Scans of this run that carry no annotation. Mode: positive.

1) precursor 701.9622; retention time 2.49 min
660.0168/1113 644.0004/9999 622.0181/1001 601.9735/890 592.7163/1150 584.0992/1317 535.9647/1113 504.8236/1058 503.0782/1001 496.8825/1837 481.9970/1466 443.8124/965 426.9181/1113 403.1093/1094 356.8366/1131 324.8923/1261 298.0840/1243 225.0448/1243

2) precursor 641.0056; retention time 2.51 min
625.9736/1999 602.0167/9999 570.9299/1777 498.9495/889 494.8657/1333 483.0240/1682 458.9074/1968 420.8384/1904 411.1277/1968 361.0537/2063 325.8934/2063 241.9413/2095

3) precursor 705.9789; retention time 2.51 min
705.9728/6542 685.9940/1042 665.9745/1481 659.9857/1133 646.0178/1462 644.0074/9999 630.8779/1005 622.0316/1590 602.0122/1444 540.0018/987 538.0035/1279 519.9923/1243 515.8813/1060 469.0614/1883 454.8944/1060 448.7525/1042 346.8631/933 339.1639/1225

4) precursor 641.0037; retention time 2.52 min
641.0018/5034 638.0056/2051 622.0168/4135 602.0334/9999 583.0278/1474 566.8261/1731 558.0127/1987 523.1395/1666 504.8287/1603 500.9060/2851 469.0363/1699 455.9816/1025 437.0058/2563 360.1984/2372 322.9078/1186 311.9398/1794 140.0637/2468 123.1165/2468

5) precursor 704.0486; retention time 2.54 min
686.0119/1193 657.9934/1670 645.0149/1448 644.0152/9999 609.9113/1379 606.9753/1056 585.9969/1056 582.0062/1379 571.0817/1090 504.0103/971 410.0544/1329 402.9591/954 384.8487/1278 348.8348/1090 306.9347/1227 301.0773/1227 296.7484/1090 256.9390/1090

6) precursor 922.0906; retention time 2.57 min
635.1293/412 323.0667/572 303.0706/671 302.0731/1367 301.0727/9999 279.0933/424

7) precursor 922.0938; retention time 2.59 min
839.9391/402 609.0585/437 323.0535/867 303.0652/520 302.0768/1584 301.0724/9999

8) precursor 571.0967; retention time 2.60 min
465.1142/406 454.9243/423 440.8459/536 319.0828/941 303.0702/631 302.0743/2164 301.9885/513 301.0705/9999 293.0128/1651 226.0290/738 145.0628/507

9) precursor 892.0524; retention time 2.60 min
624.0369/401 623.0327/1312 622.0275/9999 271.0312/3308 156.0118/2912

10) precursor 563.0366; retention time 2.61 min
363.0152/806 345.9973/548 345.0238/712 344.9951/749 326.9935/586 311.0313/492 310.9671/403 295.0123/632 294.0663/407 294.0190/1283 293.0141/9999 285.2014/449 158.0058/417 156.0130/1091

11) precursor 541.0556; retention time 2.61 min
273.0235/409 272.0322/766 271.0323/5185 157.0126/941 156.0105/9999 116.0241/557 108.0430/1377

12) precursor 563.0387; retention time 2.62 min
502.9262/648 432.9407/523 363.0114/839 361.9727/582 359.2442/619 344.9940/1023 326.9869/862 308.9880/766 295.0138/1738 294.0157/1208 293.0121/9999 292.9585/619 195.9750/751 178.1263/604 158.0045/626 156.0135/1421 110.0462/596 108.0414/935

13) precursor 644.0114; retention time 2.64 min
644.0112/9999 641.0054/975 638.9503/1521 637.9848/1091 635.9342/1289 609.3980/926 603.0439/2231 602.0156/2827 578.9986/1256 482.9484/1074 448.0185/1091 397.9836/1438 352.9453/1157 298.9954/1620 294.0115/1504 293.0191/1091 178.0628/1686 156.0055/1223

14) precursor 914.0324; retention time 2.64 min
806.9053/853 799.9442/881 788.4528/909 705.9719/1273 696.9589/965 625.0695/1063 568.9531/1105 560.9288/937 550.7759/923 519.3808/1091 516.9640/867 507.8790/1007 499.9076/1230 295.1584/923 295.0229/1175 294.8392/895 293.0169/9999 279.0876/937

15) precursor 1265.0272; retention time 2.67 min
1212.4640/536 1033.6199/659 1016.6656/827 1006.7742/459 920.8588/1072 919.8621/536 793.7100/934 765.9156/750 645.0041/3430 644.0117/9999 643.8574/750 607.9730/1240 524.9902/965 467.2106/567 369.9281/766 228.1207/1240

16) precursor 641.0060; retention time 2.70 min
603.0284/922 602.0187/9999 582.0155/1009 520.7910/951 496.7249/1874 475.9807/2132 459.9901/1210 458.8902/1874 412.9418/1412 405.9334/1412 400.9106/1326 366.8565/2132 358.8989/1499 308.7634/2103 293.2138/1931 277.9025/951

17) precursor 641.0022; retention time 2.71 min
602.1448/2331 602.0270/9999 595.2269/2568 535.0716/2263 523.1161/1858 521.9816/2129 492.7395/3784 455.9974/1959 413.9234/1959 359.0457/2973 337.8980/2263 325.0586/1689 319.9762/3479 307.9954/1993 284.8506/3176 254.8180/1959 198.0756/2263 158.9503/2331

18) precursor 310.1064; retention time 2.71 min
310.1027/3191 283.0786/957 282.0703/1595 239.0835/722 238.0854/9999 210.0882/672 210.0527/814 190.8607/453 183.0468/420 182.0570/588 128.9867/420

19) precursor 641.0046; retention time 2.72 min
623.0153/1505 620.9783/1847 603.5470/1421 603.0173/2641 602.0193/9999 583.0964/1932 583.0307/1733 540.9820/1505 540.0050/1903 502.9485/1505 478.7846/1960 466.8743/2102 395.9666/1363 350.9007/1477 334.9301/2273 317.8867/1648 311.9364/2614 230.9336/2329

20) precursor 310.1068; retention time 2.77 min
288.9213/1224 282.1408/904 282.0768/6762 282.0461/1659 241.0903/812 240.0897/549 239.0967/870 238.0835/9999 210.0906/3969 210.0569/5126 194.0556/1339 185.0847/629 183.0661/641 173.0170/904 156.9586/904 134.9395/846

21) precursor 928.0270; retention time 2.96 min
644.0188/1737 629.0131/1507 627.9816/1089 626.9821/2247 625.9986/1112 625.0022/3672 608.9898/2147 607.9968/799 606.9808/3474 474.0306/708 358.9924/1850 332.9780/655 328.9891/655 322.9701/701 310.9903/708 308.9958/3862 307.0000/9999 286.9909/648

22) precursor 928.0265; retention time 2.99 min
829.0355/897 742.7188/1199 644.9549/1262 644.0193/2739 636.8319/985 627.0933/1061 626.9922/1780 625.9818/1313 624.9844/2008 606.9725/1780 558.0400/985 436.9736/947 358.9863/1035 342.9660/1225 310.0142/997 308.9971/2450 308.0038/1907 306.9994/9999

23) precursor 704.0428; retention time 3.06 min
685.9718/572 685.9324/517 644.0080/9999 622.0198/1117 603.0524/559 602.0170/1830 582.0159/1117 573.2140/782 569.9644/615 568.8683/1383 539.9964/1019 449.9627/950 323.0146/545 214.9140/1006

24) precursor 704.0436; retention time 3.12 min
645.0262/2278 644.0140/9999 622.0491/1256 602.0210/1993 582.0244/1039 577.1994/1022 536.8587/1139 529.2487/1273 471.7480/1557 471.1974/1373 423.8878/1122 415.9940/1474 357.9994/1156 356.7823/1022 314.0133/1340 287.9347/1206 240.1107/1525 147.9762/1625

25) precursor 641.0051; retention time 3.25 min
603.0126/2035 602.0253/9999 522.0052/3650 518.0610/2210 514.8231/2140 449.9395/2210 444.8557/2456 432.8266/2597 429.0314/2527 415.9856/2070 399.7865/2210 344.8961/2315 317.2042/2246 308.9849/3051 300.9613/1825 278.8875/2070 276.9684/2035 133.0606/2561

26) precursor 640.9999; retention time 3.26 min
641.0054/2348 603.0273/1994 602.9998/1338 602.0208/9999 582.0278/1566 563.0032/1515 562.0242/1642 520.7989/2778 517.9340/1288 515.1049/1262 489.1368/1313 475.4608/1994 460.8037/2046 431.0205/1666 350.9951/1439 288.8565/1490 287.0242/1817 232.8968/2450

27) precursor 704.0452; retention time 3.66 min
685.9749/1293 645.0380/837 644.0131/9999 623.0433/1027 620.1319/760 607.9664/1940 602.0898/817 602.0299/2224 529.2209/1463 508.7643/1521 506.0227/970 483.0413/856 465.8932/989 391.9707/837 354.8467/1216 319.0034/1027 237.8750/1293 221.0826/856

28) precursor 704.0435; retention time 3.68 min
698.0020/1103 645.0119/853 644.9661/838 644.0104/9999 603.0060/1030 602.0087/970 582.0447/809 580.9717/1088 549.8652/735 502.8068/941 500.0101/1396 488.9846/882 399.0189/1559 361.7285/1529 357.1713/1161 333.0546/1000 297.1001/1191 267.9908/1265

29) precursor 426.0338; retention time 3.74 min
385.0651/1128 369.9507/1297 351.8962/1021 347.9604/553 325.1949/1617 323.1804/1106 318.8860/1638 313.2047/1213 311.0160/2680 295.2050/1277 291.0579/2170 275.0639/766 247.0690/2170 247.0446/1468 201.0141/1319 156.0114/9999 145.9785/2021

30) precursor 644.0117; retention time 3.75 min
644.0198/9999 641.9653/1520 639.9573/1889 603.0273/2873 602.0188/5112 597.9946/1725 562.0042/3469 544.6997/1683 542.9899/1643 485.0280/1766 478.9790/1992 475.9921/1622 455.9789/1930 410.8914/1520 390.8797/1601 355.0604/2300 278.0147/1889 232.9862/1725

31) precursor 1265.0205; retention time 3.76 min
1160.6071/763 1102.7834/763 1084.8660/600 1008.2695/676 948.0328/709 904.8770/589 882.9305/807 833.8422/687 646.0112/1701 645.0009/1963 644.0176/9999 640.1678/938 579.8890/807 355.0447/1254 304.7536/807 275.1311/643 231.0597/742 161.0258/1102

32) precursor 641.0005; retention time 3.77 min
640.9987/1631 622.0406/1888 603.0284/1030 602.0276/9999 582.0184/3091 565.0438/1159 550.9965/923 478.8358/987 449.1789/1052 445.1928/1008 444.9852/1202 421.9761/987 399.1286/1459 397.9753/1824 393.9601/1566 332.9947/1609 223.2421/1760 132.9937/2124

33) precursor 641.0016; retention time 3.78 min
637.9912/970 606.1890/1127 603.0816/1681 602.0248/9999 562.0338/1022 526.9164/1074 445.0576/1178 444.0926/988 401.9362/918 394.8427/1074 388.9086/1247 348.8389/1334 330.0036/1387 320.9818/1404 296.9062/1109 288.9201/1127 272.0712/1127 222.9892/1456

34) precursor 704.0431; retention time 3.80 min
645.0232/1103 644.0125/9999 629.2313/530 624.9513/1048 622.0186/465 602.0250/1460 583.6624/497 582.0085/659 578.1350/649 504.7415/443 485.8765/616 448.8700/497 410.4211/1254 403.1454/443 402.7047/659 153.0643/649

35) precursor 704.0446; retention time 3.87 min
645.0187/1664 644.0627/1842 644.0030/9999 622.0324/1307 602.0180/3603 601.9277/1565 530.2391/1921 528.8672/1703 525.1646/1664 450.1738/1485 358.8422/1426 340.2161/1445 316.9078/1286 304.8683/1643 292.9539/1802 269.0169/1921 172.0241/1999 120.0782/1307

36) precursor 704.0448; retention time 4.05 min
685.9650/1017 653.7837/1719 646.6481/980 645.0118/1257 644.0721/1017 643.9983/9999 643.9287/1257 602.0400/2440 601.9435/1294 558.0229/1886 544.9501/998 531.1444/1091 523.7189/1091 512.8157/1127 469.9587/1460 331.0191/1719 324.2339/1035 295.2233/1330

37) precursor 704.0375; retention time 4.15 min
645.0290/2318 644.0194/9999 598.2145/900 562.9764/1575 504.9418/934 497.1614/1038 465.2390/1124 430.7812/1159 408.9903/1315 386.9069/1072 381.9378/934 325.9600/1038 311.8028/848 281.1393/831 217.9734/1229 217.0884/1557 208.9816/1833 125.0564/1454

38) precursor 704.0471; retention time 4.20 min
644.0156/9999 641.0135/865 610.3286/892 605.0103/1105 602.0217/1305 600.2042/1039 572.1166/719 560.4977/1145 517.9965/998 501.9441/906 483.0612/985 455.9373/918 411.0106/785 406.0127/892 331.8895/865 307.8904/799 252.9279/985 226.0551/1131

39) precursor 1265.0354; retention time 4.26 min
1202.8505/599 961.0665/486 858.9143/486 850.9923/1051 811.4754/520 648.7965/520 647.0198/746 646.0126/893 645.1348/655 645.0251/1988 644.0160/9999 643.9003/1423 643.8530/520 620.0175/870 589.1227/587 577.6521/508 477.0181/666 277.9757/587

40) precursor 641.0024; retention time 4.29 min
603.0452/1228 602.0258/9999 597.9650/1162 597.1298/1075 585.9414/1710 582.0275/1228 579.0072/1360 562.9938/1557 540.0286/1426 525.0153/2062 503.2264/1908 496.9499/1600 477.8247/1798 470.1504/2390 448.7681/1162 337.1371/1864 331.9607/1426 170.9823/1206

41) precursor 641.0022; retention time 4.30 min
602.0270/9999 601.9301/2556 579.0785/1683 562.0364/2783 543.0378/2427 540.2723/2168 522.9910/1909 518.0033/3269 509.9685/2491 507.2159/2717 496.2630/1813 473.8430/1715 456.7413/1650 443.9707/3591 418.9077/2007 392.9489/2944 368.1465/1586 278.1956/2588

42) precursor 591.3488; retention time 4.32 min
279.1910/2025 278.1875/9999 233.1325/1532

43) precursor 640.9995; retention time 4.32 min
622.0236/1052 603.0235/2688 602.0425/3322 602.0009/2571 582.0106/2237 561.8536/1435 520.2258/1152 446.9548/1385 438.6881/1152 406.8533/1535 396.9519/1385 378.8331/1720 338.8326/1268 334.8552/1485 305.9518/1052 278.1911/9999 272.8752/1503 191.0826/1368

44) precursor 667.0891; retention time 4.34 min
623.0316/1332 622.0308/9999 540.0096/595 278.1913/1393

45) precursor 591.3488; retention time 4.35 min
279.1941/1761 278.1895/9999 233.1338/1540 117.0711/493

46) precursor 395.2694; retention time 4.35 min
389.2415/618 373.9591/1017 347.1895/888 299.1184/1248 280.1998/1274 279.1955/759 278.1933/425 263.8898/695 251.1246/798 234.1390/965 233.1316/1957 206.1003/553 166.0054/1017 155.0681/901 151.0325/914 149.0031/1004 120.0676/1042 118.0868/9999

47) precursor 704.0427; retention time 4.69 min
698.9039/1023 645.0563/1037 644.9982/2348 644.0057/9999 622.0138/1283 620.7744/648 602.8101/763 588.7479/980 585.9717/792 556.9526/1283 519.7385/1743 419.0721/1355 325.0047/1455 321.0649/1412 275.8292/1124 190.0828/1671 176.0582/1095 172.8887/821

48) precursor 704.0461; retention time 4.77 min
645.0086/1261 644.0073/9999 608.5123/1373 602.0159/2430 582.0325/1224 561.0496/1299 521.9439/1169 510.0355/1354 505.6503/1317 466.9276/1206 453.0123/1243 428.8662/1855 410.8325/1632 365.0978/1428 267.9387/1094 214.9597/1410 193.0255/1187 132.9863/1206

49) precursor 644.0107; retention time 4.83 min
301.1280/467 300.1230/3017 286.1036/625 269.1010/1338 268.0976/9999

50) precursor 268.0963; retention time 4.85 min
268.0975/9999 261.1428/327 241.1014/466 240.1048/723 228.0985/273 213.1139/375 212.1090/3955 194.0956/246 186.9174/375 185.1201/541 184.1555/402 184.1125/5410 183.1085/402 154.0210/476 133.0845/525 115.0546/417

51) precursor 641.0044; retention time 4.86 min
641.0041/4191 638.4279/1744 630.9600/1900 603.0598/1849 602.0239/9999 582.0165/3308 555.3705/2396 514.8973/1615 512.9769/2187 436.8332/3125 394.0496/2369 385.9904/1719 363.9894/1822 349.0526/2213 302.8705/2318 287.1178/1744 286.1068/1640 268.0988/7187

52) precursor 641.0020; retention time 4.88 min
640.9963/3130 603.0522/5190 602.9769/2319 602.0314/9999 582.0154/3217 556.0012/1565 532.9662/1623 460.9780/1855 460.0096/2174 457.2097/1478 456.9402/1855 435.2083/1767 391.8738/2435 348.8592/2261 311.1948/1421 308.1914/2115 259.1947/1507 223.8797/1797

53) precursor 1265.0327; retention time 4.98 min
1221.9202/518 997.9476/489 976.6459/566 966.9241/537 928.0622/480 924.7902/604 889.3074/691 839.7369/604 808.9708/489 645.0235/1717 644.9736/537 644.2270/614 644.0090/9999 622.0111/1516 568.9542/499 522.8616/480 520.9417/557 387.9538/787

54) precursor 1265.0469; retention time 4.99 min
1228.9329/927 1131.9613/927 1062.4849/1266 1032.8088/962 966.1705/1105 892.6547/998 785.3100/873 720.7971/1409 686.7896/945 645.0137/1247 644.0039/9999 407.9408/1034 345.1356/1390 228.9592/1105 200.0003/2210 176.0727/1622 158.9564/1212 140.0637/1979

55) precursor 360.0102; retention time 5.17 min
341.0202/981 339.2167/1575 338.9055/1293 338.1541/921 321.2069/803 302.1908/713 271.0193/1278 269.1023/1620 268.0970/9999 252.0056/1753 232.9050/1070 220.8722/1338 214.0437/995 209.8751/1293 172.0304/787 164.0270/1189 147.0828/1471 138.0663/1516

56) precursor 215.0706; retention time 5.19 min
213.1057/4912 212.1096/5087 206.0467/4560 184.1143/9999 184.0935/4035 174.0947/5673 163.0280/1754 141.0721/5615 129.0182/4677 97.9922/4619

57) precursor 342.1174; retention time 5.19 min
342.1176/1649 334.1086/1337 333.1116/5322 328.0998/4248 319.0978/1556 316.0851/1269 314.0895/736 309.1712/1133 298.1066/694 298.0657/888 286.1084/1185 280.0587/1058 268.1781/668 268.0953/9999 243.1736/702 231.0491/668 212.1039/1844 209.0415/778

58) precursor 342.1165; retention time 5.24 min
338.8015/1561 337.1185/1472 333.1532/1222 333.1125/9999 328.1058/1620 325.0119/1369 320.1058/1193 319.0943/1738 315.0833/1488 314.0854/1576 298.0624/1149 281.0662/1090 280.0683/1222 269.0935/1267 268.0970/4875 240.0629/1237 187.1533/1399 136.9736/1340

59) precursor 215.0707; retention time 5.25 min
184.1174/9057 134.0335/9530 132.8892/9999 131.9258/9999

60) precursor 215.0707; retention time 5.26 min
213.1108/5307 212.1155/9999 189.5524/5429 171.5364/4011 140.0422/6542

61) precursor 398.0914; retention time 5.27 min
338.1092/1198 337.1211/1815 336.1204/8310 335.0954/1960 334.0936/4772 317.9855/1252 317.0892/2069 316.0842/9999 311.0785/1470 310.0699/2359 298.0760/5610 280.0626/6044 269.1022/1143 268.0971/2159 256.0652/1688 227.9592/1525 204.9328/1107 203.1320/1670

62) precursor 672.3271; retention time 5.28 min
659.9559/585 624.0352/1618 623.0205/847 602.0187/1271 465.9370/568 448.7471/602 376.8905/585 376.7895/652 351.9641/619 350.9045/907 316.1938/610 315.1421/661 314.1404/3017 286.1010/551 270.1012/1152 269.1013/1991 268.0976/9999 268.0014/627

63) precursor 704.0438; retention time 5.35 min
677.9865/1338 644.9963/936 644.0100/9999 627.9637/1137 613.0791/1405 604.0469/1204 602.0195/1722 582.9780/1221 575.0115/920 573.9611/886 558.0679/1070 483.9113/1221 471.0824/1103 458.9724/1087 356.9880/1137 336.1156/1003 203.1024/1137 187.9249/1522

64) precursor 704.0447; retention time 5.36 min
676.7323/1003 646.2820/1022 644.9210/1111 644.0276/9999 605.0236/1631 562.0159/1577 548.8961/1075 424.9301/1451 419.9810/1057 413.0169/1039 347.0656/1756 315.1468/1003 305.9602/1362 284.8423/1165 236.0666/1523 227.9459/1147 198.9408/1756 197.0404/1398

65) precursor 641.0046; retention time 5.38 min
621.0156/3662 603.0250/3332 602.0174/9999 583.0118/3225 571.9080/3989 563.9545/3169 559.8625/2895 538.3841/5082 523.7498/3879 469.1759/3552 400.8543/3005 337.1214/3769 327.9993/3825 321.2188/4699 288.8970/5410 239.0824/5463 206.9633/4043 190.0814/3662

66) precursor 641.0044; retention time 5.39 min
617.9711/5468 603.9830/5468 602.0350/9999 602.0116/8461 561.9826/5898 519.4818/5468 517.9943/6835 511.0745/5385 475.9785/8373 423.0261/6410 421.3571/5810 418.0130/5898 317.1474/6581 289.9144/5639 288.9117/5556 273.0301/5727 268.0852/6923 215.9664/7690

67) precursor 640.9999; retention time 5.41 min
636.1395/3437 622.0487/3374 602.0159/9999 597.0591/4687 563.3343/3374 543.0003/4687 541.0905/3313 539.9955/3188 506.0244/5312 487.0366/4687 477.9960/3813 463.0498/4062 415.1484/3437 375.9414/3999 348.0176/3999 337.1262/3188 309.9807/3750 285.1008/4311

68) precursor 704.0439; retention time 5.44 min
645.0267/1963 644.1123/1738 644.0138/9999 602.0234/1514 596.8727/1365 543.0087/1850 542.0187/1103 541.0489/972 533.0087/1252 504.7738/1196 472.8211/1720 463.1812/1327 436.9866/1271 322.7834/1233 253.1080/1084 238.8546/1383 159.0088/991 116.9215/1439

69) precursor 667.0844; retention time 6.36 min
623.0367/1227 622.0315/9999 540.0051/1176

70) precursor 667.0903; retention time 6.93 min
623.0330/1382 622.1531/514 622.0316/9999 539.9981/1119 230.1961/408

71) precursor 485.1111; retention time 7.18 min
485.1064/9999 425.1184/1293 386.1263/1692 372.7941/939 327.7958/1246 319.1087/800 301.0711/1277 287.8229/1415 283.0206/815 278.8959/1077 271.0291/984 267.1645/1446 225.0464/2138 224.0761/939 223.0640/1123 208.0233/1185 184.8291/1570 121.1018/1338

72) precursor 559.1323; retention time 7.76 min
559.1298/9999 546.9465/813 362.1621/918 358.0735/1166 356.0628/848 302.0580/1072 301.2117/989 301.1892/848 299.0594/1355 284.9990/860 281.0544/871 270.9157/801 266.9948/1720 227.0358/2851 225.0632/1284 223.0603/2391 214.1461/883 209.0021/1048

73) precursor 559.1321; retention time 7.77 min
559.1323/9999 518.0135/887 509.4413/1142 502.2973/1459 375.0743/992 359.0542/1218 358.0641/1008 356.0730/1113 329.1910/977 303.0567/1067 301.0657/1008 289.0181/872 285.0078/1067 277.0433/1113 267.9912/947 225.0509/1188 224.0552/2120 223.0598/977

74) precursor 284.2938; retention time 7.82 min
284.2978/9999 282.2176/945 228.1122/1589 226.1106/671 186.1828/1904 107.0858/1233 102.0910/2151

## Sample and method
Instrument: maXis
Material: standard mix
Run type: standard
Method: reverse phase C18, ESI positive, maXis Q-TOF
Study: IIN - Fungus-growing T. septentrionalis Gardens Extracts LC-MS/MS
